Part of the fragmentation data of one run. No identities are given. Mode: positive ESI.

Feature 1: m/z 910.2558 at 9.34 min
ms2 = {221.0843: 1, 222.0828: 1, 223.0815: 1, 281.0485: 2, 283.0411: 1, 342.0111: 1, 343.0348: 1, 355.0660: 1, 356.0748: 2, 357.0683: 2, 358.0705: 2, 429.0818: 1, 429.0961: 1, 430.0816: 2, 430.0988: 1, 431.0855: 5, 432.0836: 2, 433.0862: 2, 573.4951: 1, 575.5220: 1, 597.4911: 6, 598.4869: 9, 599.4980: 12, 600.5070: 13, 601.5057: 5, 601.5305: 3, 613.4687: 1, 625.5259: 1, 637.4779: 1, 817.5170: 1, 875.7224: 2, 892.7228: 2, 893.7165: 9, 893.7477: 2, 907.7943: 1, 910.2563: 100}

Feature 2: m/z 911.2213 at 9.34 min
ms2 = {88.1088: 12, 184.0787: 13, 356.0760: 23, 357.0696: 56, 358.0804: 13, 431.0899: 42, 432.0838: 13, 433.0939: 26, 507.1064: 16, 575.4964: 21, 597.4846: 17, 598.4767: 36, 598.4926: 12, 598.5137: 17, 599.5028: 100, 600.4872: 15, 600.5085: 95, 601.4988: 28, 601.5211: 44, 602.5206: 48, 613.4803: 12, 624.5026: 21, 637.4982: 17, 806.6560: 11, 806.7162: 11, 810.5744: 11, 876.7164: 21, 893.6859: 21, 893.7265: 73, 894.6982: 30, 894.7277: 20, 894.7651: 14, 908.7733: 12}

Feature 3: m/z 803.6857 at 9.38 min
ms2 = {59.0625: 3, 184.0748: 2, 301.1397: 2, 413.2656: 100, 743.4583: 4, 743.6329: 4, 785.6592: 2, 785.7060: 1, 785.7574: 8, 786.6600: 1, 803.6884: 62}

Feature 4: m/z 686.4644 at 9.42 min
ms2 = {149.0229: 31, 167.0327: 11, 205.0840: 10, 279.1577: 42, 296.1861: 5, 317.2111: 37, 318.2137: 22, 369.3454: 7, 391.2862: 100, 408.3109: 8, 430.3874: 4, 669.6205: 4, 684.3792: 5}

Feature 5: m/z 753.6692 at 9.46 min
ms2 = {59.0623: 3, 88.1134: 2, 89.1166: 1, 191.1051: 1, 465.4178: 2, 521.4547: 2, 551.5060: 3, 552.4887: 2, 552.5257: 1, 575.5144: 1, 580.5349: 2, 693.5811: 1, 694.4810: 2, 736.7167: 1, 753.6599: 100}

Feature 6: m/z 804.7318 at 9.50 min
ms2 = {184.0719: 7, 341.0171: 5, 371.0976: 8, 413.2659: 100, 414.2704: 100, 474.3348: 4, 500.6903: 20, 501.6948: 18, 505.3876: 2, 505.4384: 2, 506.4306: 6, 507.4522: 5, 519.4311: 3, 521.5132: 6, 522.5209: 9, 523.5315: 3, 524.5274: 3, 531.3963: 3, 531.4196: 7, 539.5222: 4, 560.4789: 3, 577.5281: 15, 601.4858: 3, 611.8649: 3, 612.8871: 13, 613.8915: 4, 621.4695: 7, 621.4983: 7, 744.4863: 3, 744.6338: 3, 745.4736: 17, 786.7545: 4, 787.6518: 11, 787.6931: 2, 787.7576: 2, 801.9983: 3}

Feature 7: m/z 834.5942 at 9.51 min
ms2 = {88.1123: 8, 184.0733: 4, 521.4606: 4, 523.4739: 1, 535.4324: 4, 537.4478: 1, 547.4730: 23, 549.4915: 14, 552.5281: 2, 561.4542: 4, 563.4727: 2, 573.4877: 3, 575.5053: 100, 577.5290: 5, 589.4785: 1, 601.6026: 1, 603.5352: 69, 651.5400: 2, 775.5207: 2, 816.7836: 2, 817.7015: 9, 817.7432: 1, 834.6013: 87}

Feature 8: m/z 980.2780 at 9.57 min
ms2 = {147.0654: 1, 207.0322: 1, 221.0846: 4, 266.9997: 1, 281.0522: 8, 295.1022: 2, 341.0192: 4, 355.0715: 9, 369.1224: 1, 415.0389: 2, 429.0912: 14, 503.1100: 12, 725.1718: 1, 963.2547: 3, 980.2831: 100}

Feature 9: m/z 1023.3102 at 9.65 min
ms2 = {59.0623: 3, 184.0722: 2, 323.1901: 1, 657.4275: 2, 657.4626: 1, 659.4441: 1, 659.4645: 3, 795.6636: 2, 822.6521: 1, 823.6888: 1, 845.6385: 1, 941.7282: 2, 963.2137: 1, 1005.8573: 1, 1020.2305: 1, 1023.3127: 100}

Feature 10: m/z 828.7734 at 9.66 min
ms2 = {262.2526: 3, 264.2684: 11, 299.2566: 2, 311.2551: 3, 507.4417: 13, 509.4719: 2, 528.5123: 4, 529.4263: 5, 530.5302: 12, 531.4445: 12, 533.4584: 9, 535.4739: 8, 543.4435: 3, 546.5219: 3, 548.5422: 7, 555.4426: 2, 557.4603: 9, 559.4714: 2, 561.4937: 10, 566.5474: 3, 569.4653: 5, 571.4743: 12, 573.4886: 51, 575.5024: 4, 583.4676: 3, 585.4859: 3, 587.4970: 3, 599.5031: 13, 601.5221: 8, 611.4926: 3, 627.5392: 4, 793.6591: 2, 810.7668: 100, 811.6810: 19}

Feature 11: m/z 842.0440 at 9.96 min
ms2 = {107.0564: 11, 184.0697: 22, 259.1988: 17, 495.4298: 12, 545.4545: 25, 545.4743: 25, 551.5152: 12, 552.5300: 37, 553.5182: 100, 554.5174: 25, 569.4316: 38, 575.5158: 64, 577.5250: 64, 577.5419: 64, 599.5184: 13, 741.0049: 14, 823.7032: 15, 823.8207: 46}

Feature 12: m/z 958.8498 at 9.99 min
ms2 = {88.1124: 2, 102.1285: 1, 599.5111: 2, 611.5113: 2, 613.5165: 2, 625.5199: 4, 630.6258: 1, 637.5093: 2, 637.5315: 2, 639.5337: 2, 873.6929: 1, 875.7078: 6, 876.7166: 100, 900.7134: 13, 901.7369: 1, 941.7489: 1, 941.7811: 2, 941.8123: 1}

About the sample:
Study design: Plasma from patients in an intensive weight management clinic was profiled by untargeted metabolomics. Patients differed in glycemic status (normoglycemic, pre-diabetic, diabetic) and in the presence of neuropathy. The design supports comparing these groups.
Method: reversed-phase LC-MS QTOF positive mode
Run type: pooled QC
Dataset: Metabolomics Workbench ST000744 - GNPS - Metabolomics of intensive weight management clinic (IWMC) weight loss
